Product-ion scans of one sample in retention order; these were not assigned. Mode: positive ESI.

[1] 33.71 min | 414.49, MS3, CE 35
408.388 (100) 402.420 (28) 371.587 (17) 230.158 (14) 221.713 (13) 290.155 (12) 331.394 (7) 332.417 (6) 120.079 (6) 218.271 (5) 316.168 (5) 140.660 (2) 268.338 (2)

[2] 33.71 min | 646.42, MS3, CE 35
633.281 (100) 637.318 (36) 628.900 (24) 621.275 (23) 626.874 (20) 608.891 (18) 611.744 (14) 621.922 (13) 617.999 (11) 619.004 (8) 624.989 (7) 459.463 (7) 622.580 (7) 372.531 (6) 187.109 (6) 337.952 (6) 596.892 (6) 640.012 (5) 638.410 (5) 641.374 (4) 568.295 (4) 356.091 (3) 634.704 (2) 614.026 (2) 627.487 (2)

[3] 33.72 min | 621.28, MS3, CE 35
612.108 (100) 556.668 (54) 603.354 (26) 503.923 (19) 494.605 (17) 331.480 (16) 468.422 (15) 548.201 (13) 456.171 (11) 534.558 (11) 459.614 (7) 218.168 (7) 441.510 (7) 533.930 (6) 612.939 (3) 200.238 (2)

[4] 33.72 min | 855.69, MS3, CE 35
801.624 (100) 830.150 (56) 740.599 (32) 577.365 (30) 555.223 (23) 745.722 (23) 396.794 (15) 371.262 (14) 724.279 (13) 611.859 (12)

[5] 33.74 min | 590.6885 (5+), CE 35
581.214 (100) 414.472 (99) 646.455 (70) 855.650 (48) 521.635 (38) 1963.717 (36) 577.130 (31) 642.099 (31) 1994.750 (29) 549.082 (29) 674.152 (27) 613.363 (27) 617.842 (22) 678.445 (21) 539.573 (21) 846.975 (20) 553.728 (17) 695.170 (17) 1954.827 (15) 637.702 (15) 1997.849 (14) 1959.627 (13) 1929.406 (12) 713.521 (12) 611.393 (11) 1955.981 (10) 838.355 (10) 1965.368 (9)

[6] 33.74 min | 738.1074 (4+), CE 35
1967.322 (100) 1940.476 (13) 1994.953 (12) 1995.761 (12) 1942.644 (12) 1993.256 (9) 1923.325 (8) 1989.489 (8) 1970.213 (7) 855.651 (7) 620.885 (6) 1837.582 (5) 1897.034 (5) 1968.558 (4) 695.107 (4) 861.479 (4) 1996.453 (3) 935.712 (3) 1792.961 (3) 674.062 (3) 774.643 (3) 1882.329 (3) 1921.523 (3) 831.392 (3) 1934.656 (2) 1978.923 (2) 1999.745 (2) 689.163 (2)

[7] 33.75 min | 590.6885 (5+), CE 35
1984.248 (100) 581.569 (70) 646.605 (60) 414.353 (53) 414.983 (34) 1935.438 (31) 521.623 (30) 613.625 (30) 580.839 (27) 1976.454 (27) 855.640 (26) 642.195 (25) 617.822 (22) 674.179 (22) 1961.586 (21) 1962.782 (20) 539.645 (20) 847.237 (17) 1943.303 (14) 1916.510 (14) 1887.184 (12) 856.422 (12) 669.621 (12) 695.216 (12) 553.525 (11) 678.413 (10) 611.397 (10) 548.888 (10)

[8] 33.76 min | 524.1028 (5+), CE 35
583.077 (100) 549.922 (55) 1995.162 (51) 1989.066 (30) 620.598 (25) 1979.068 (23) 1968.427 (23) 1962.212 (22) 1959.783 (21) 1962.989 (19) 655.558 (17) 437.206 (15) 465.652 (12) 758.494 (12) 1994.273 (12) 1996.985 (12) 576.886 (11) 871.657 (10) 1898.441 (9) 740.010 (9) 1856.288 (9) 658.686 (9) 1910.558 (8) 494.330 (8) 432.866 (8) 507.102 (8) 1987.125 (8) 777.594 (8)

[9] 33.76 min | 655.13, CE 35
582.997 (100) 620.715 (99) 647.092 (20) 549.941 (18) 644.418 (14) 507.199 (8) 573.512 (6) 431.780 (6) 577.193 (6) 615.202 (5) 436.532 (4) 515.557 (4) 639.620 (4) 464.506 (4) 645.661 (4) 614.590 (4) 584.763 (3) 642.757 (3) 550.694 (3) 641.633 (3) 600.478 (3) 574.198 (3) 638.562 (3) 502.526 (3) 648.137 (3) 640.579 (3) 627.632 (3) 623.092 (3)

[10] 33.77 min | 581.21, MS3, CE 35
541.432 (100) 516.910 (94) 542.208 (62) 521.600 (49) 482.453 (48) 364.289 (36) 572.330 (33) 559.372 (25) 450.496 (21) 184.913 (21) 532.893 (14)

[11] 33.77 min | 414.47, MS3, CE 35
408.440 (100) 371.553 (51) 402.674 (43) 230.479 (39) 332.368 (31) 331.625 (21) 288.024 (19) 404.909 (18) 262.576 (18) 286.357 (15) 129.972 (14) 149.064 (8) 313.024 (8) 202.728 (6) 201.316 (5)

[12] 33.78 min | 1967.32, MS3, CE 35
1955.497 (100) 1917.552 (59) 1962.569 (57) 1964.229 (57) 1926.374 (47) 1793.614 (39) 1930.275 (37) 1951.528 (34) 1932.392 (30) 1957.695 (28) 1954.234 (21) 1880.924 (20) 1949.454 (19) 1778.596 (18) 1922.207 (16) 1959.966 (16) 1934.525 (10) 1877.043 (9) 1904.383 (9) 1961.050 (9) 1865.090 (9) 1942.860 (8) 1858.778 (7) 1857.505 (5) 1945.429 (5) 1939.665 (4) 1897.387 (4) 1964.954 (4)

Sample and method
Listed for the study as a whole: food metagenome, blank sample
Instrument: LTQ-FT (Thermo Fisher Scientific)
Sample: food: Liquid milk; organism: food metagenome
Data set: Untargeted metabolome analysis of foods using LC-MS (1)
